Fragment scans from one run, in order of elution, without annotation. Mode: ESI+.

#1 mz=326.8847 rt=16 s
++ 5–25 %:
112.8975 127.0247 135.9765 148.0025 165.9676 190.9141 191.0406 191.0729 203.9331 239.1913 241.0205 256.9398 259.8820 262.1087
+++ > 25 %:
122.9233 201.9318 242.9240 258.8929

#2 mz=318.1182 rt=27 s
+ ≤ 5 %:
84.0827 91.0515 103.0463 119.0473 133.0138 158.9530 166.0523 171.1162 189.1267 212.1295 230.0347 263.1023 298.1602
++ 5–25 %:
136.0755 165.0584 183.0836
+++ > 25 %:
137.0449 182.0804

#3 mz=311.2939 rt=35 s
++ 5–25 %:
84.0886 86.0979 95.0840 121.0986 123.1222 132.0998 136.0749 149.1344 163.1492 183.0792 219.2106 245.2277 265.2485 309.2788
+++ > 25 %:
165.0524 182.0793 247.2396 311.2940

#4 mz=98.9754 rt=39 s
+ ≤ 5 %:
76.6881
++ 5–25 %:
87.0033
+++ > 25 %:
98.9750

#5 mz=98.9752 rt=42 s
++ 5–25 %:
88.0052
+++ > 25 %:
98.9761

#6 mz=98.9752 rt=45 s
+ ≤ 5 %:
97.9937
++ 5–25 %:
97.9680
+++ > 25 %:
98.9752

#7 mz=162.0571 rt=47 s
+ ≤ 5 %:
84.9604 96.0423 97.9675 98.0781 117.9790 120.0861 121.0821 122.0286 127.0777 129.0515 138.0803 144.9843 149.0628 158.0115
++ 5–25 %:
98.9759 134.9471 145.0299
+++ > 25 %:
162.0576

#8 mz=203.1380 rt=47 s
++ 5–25 %:
84.0784 85.0292 102.9687 116.9873 135.0020 138.0566 139.9997 158.9820 173.9790 185.0131 186.0699 200.1498
+++ > 25 %:
86.0975 98.9793 155.9742 175.1206 176.9859 203.1407

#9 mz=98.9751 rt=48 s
+ ≤ 5 %:
87.0053
+++ > 25 %:
98.9751

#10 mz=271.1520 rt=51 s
+ ≤ 5 %:
83.0866 84.0823
++ 5–25 %:
110.0699 123.0800 129.0982 130.0849 137.0444 141.1013 167.0026 183.0338 192.1809 199.1047 219.1495 228.9467 241.0945 253.1595 269.1747
+++ > 25 %:
271.1516

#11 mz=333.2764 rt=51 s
++ 5–25 %:
84.0819 102.0929 133.0558 173.0900 187.0703 216.0960 219.1337 220.1074 226.0113 229.1502 279.0884 306.0923 308.2459 316.1486 331.2333
+++ > 25 %:
173.1254 331.2650 333.2777

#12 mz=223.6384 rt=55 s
+++ > 25 %:
84.0834 110.0757 127.0386 128.1028 130.0832 141.9528 145.0502 149.1117 158.9691 159.9688 173.1282 174.1354 183.0237 201.1292 205.0524 215.1390 222.0811 222.1213

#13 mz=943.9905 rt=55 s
++ 5–25 %:
134.1659 137.0477 260.0266 272.1101 291.0635 381.9209 397.1418 482.7006 496.9651 504.0247 543.1274 563.0848 705.0447 713.4202 750.1135 779.1645 852.2318
+++ > 25 %:
943.9908

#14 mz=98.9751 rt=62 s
+ ≤ 5 %:
99.0478
+++ > 25 %:
98.9749

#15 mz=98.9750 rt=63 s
++ 5–25 %:
95.5249 96.5330
+++ > 25 %:
98.9764

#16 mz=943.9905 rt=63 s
++ 5–25 %:
137.0482 185.9745 198.9899 291.0694 304.1226 304.9038 407.1130 420.0546 425.1082 442.0497 505.0235 516.4484 591.0900 594.5099 622.5469 826.1905 838.1216
+++ > 25 %:
943.9911

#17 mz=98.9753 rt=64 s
+ ≤ 5 %:
74.9537 90.9494
+++ > 25 %:
98.9752

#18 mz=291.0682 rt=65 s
+ ≤ 5 %:
129.1010 158.9278 177.0580 179.1183 187.0238 196.0554 203.9925 245.0252
++ 5–25 %:
99.0271 153.0085 170.9925 172.1022 177.1098 199.0607 207.0096 212.1305
+++ > 25 %:
159.0267 291.0659

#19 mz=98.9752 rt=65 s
++ 5–25 %:
97.9676 98.0607 99.0439
+++ > 25 %:
98.9753

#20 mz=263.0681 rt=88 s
++ 5–25 %:
84.0478 85.0273 129.0990 132.0995 136.0752 160.0416 161.0404 197.1272 199.0532 222.9880 243.1333 244.1517 245.0060 245.0637 247.2406
+++ > 25 %:
142.0309 170.0244 263.0702

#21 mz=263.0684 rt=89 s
++ 5–25 %:
76.0247 114.0380 136.0745 151.0934 152.9495 159.0012 160.0431 170.0256 174.9895 198.1368 203.1143 226.1312 243.1313 244.1336 245.0519 254.1209
+++ > 25 %:
142.0313 263.0692

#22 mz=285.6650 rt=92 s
++ 5–25 %:
84.0803 115.0418 129.1007 133.0501 136.0141 136.0728 137.0161 141.1017 147.1109 169.0959 170.0911 242.1521 245.1670 257.2416
+++ > 25 %:
131.0818 153.0383 159.0763 244.1635

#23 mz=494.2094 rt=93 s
+ ≤ 5 %:
158.0878 270.1711 304.1213 401.0031 404.1750 405.9609 407.1602 422.1879 466.1999 492.1945
++ 5–25 %:
199.1080 231.0800 256.1191 272.1104 285.0833 491.1834 492.2287
+++ > 25 %:
494.2105

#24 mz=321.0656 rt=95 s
++ 5–25 %:
86.0956 102.0567 115.0883 116.0116 129.0995 130.0832 147.1122 169.0921 173.1262 175.1094 201.1202 203.1008 218.0439 219.1340 306.0660
+++ > 25 %:
227.0488 312.0561 321.0652

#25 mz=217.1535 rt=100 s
++ 5–25 %:
84.0774 118.0894 120.0792 132.9573 142.9992 155.1330 157.0109 173.1250 198.0584 204.1443 210.7878
+++ > 25 %:
129.1004 155.9714 156.0726 173.9820 200.1281 208.0965 217.1565

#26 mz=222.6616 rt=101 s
+ ≤ 5 %:
86.0974 107.0485 137.0793 141.9529 158.1023 167.0959 191.1156 199.1442 221.1236
++ 5–25 %:
84.0801 121.0834 129.1015 130.0881 147.1142 171.1509 173.1299 182.9832
+++ > 25 %:
120.0796

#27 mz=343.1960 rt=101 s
++ 5–25 %:
141.1031 181.0979 187.1435 226.1151 230.1096 244.1289 245.1329 247.1404 297.1500 326.1672
+++ > 25 %:
116.0681 129.1009 142.0945 209.0891 228.1323 293.1715 341.1738 343.2002

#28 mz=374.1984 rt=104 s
+++ > 25 %:
86.0970 101.0688 129.0638 129.1018 130.0533 147.1101 150.0593 171.1111 185.1644 186.0909 187.1050 213.1629 243.1072 260.1941 262.1395 357.2012 365.6978 370.8651

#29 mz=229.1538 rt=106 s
+ ≤ 5 %:
84.0852 98.9761 133.0301 140.1543 185.0909 210.1349 214.1043
++ 5–25 %:
86.0971 87.1000 114.0531 129.1008 130.0844 185.1628 213.0918 213.1592
+++ > 25 %:
184.0945 212.0906 229.1515

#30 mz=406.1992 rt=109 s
+++ > 25 %:
86.0630 86.0958 113.0701 116.0693 120.0800 131.0767 141.0641 159.0773 159.1120 214.0785 244.1265 377.6889 387.2225 397.1992 403.7077 404.1784 404.2042 406.2029

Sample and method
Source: Mus musculus
MS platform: maXis
Study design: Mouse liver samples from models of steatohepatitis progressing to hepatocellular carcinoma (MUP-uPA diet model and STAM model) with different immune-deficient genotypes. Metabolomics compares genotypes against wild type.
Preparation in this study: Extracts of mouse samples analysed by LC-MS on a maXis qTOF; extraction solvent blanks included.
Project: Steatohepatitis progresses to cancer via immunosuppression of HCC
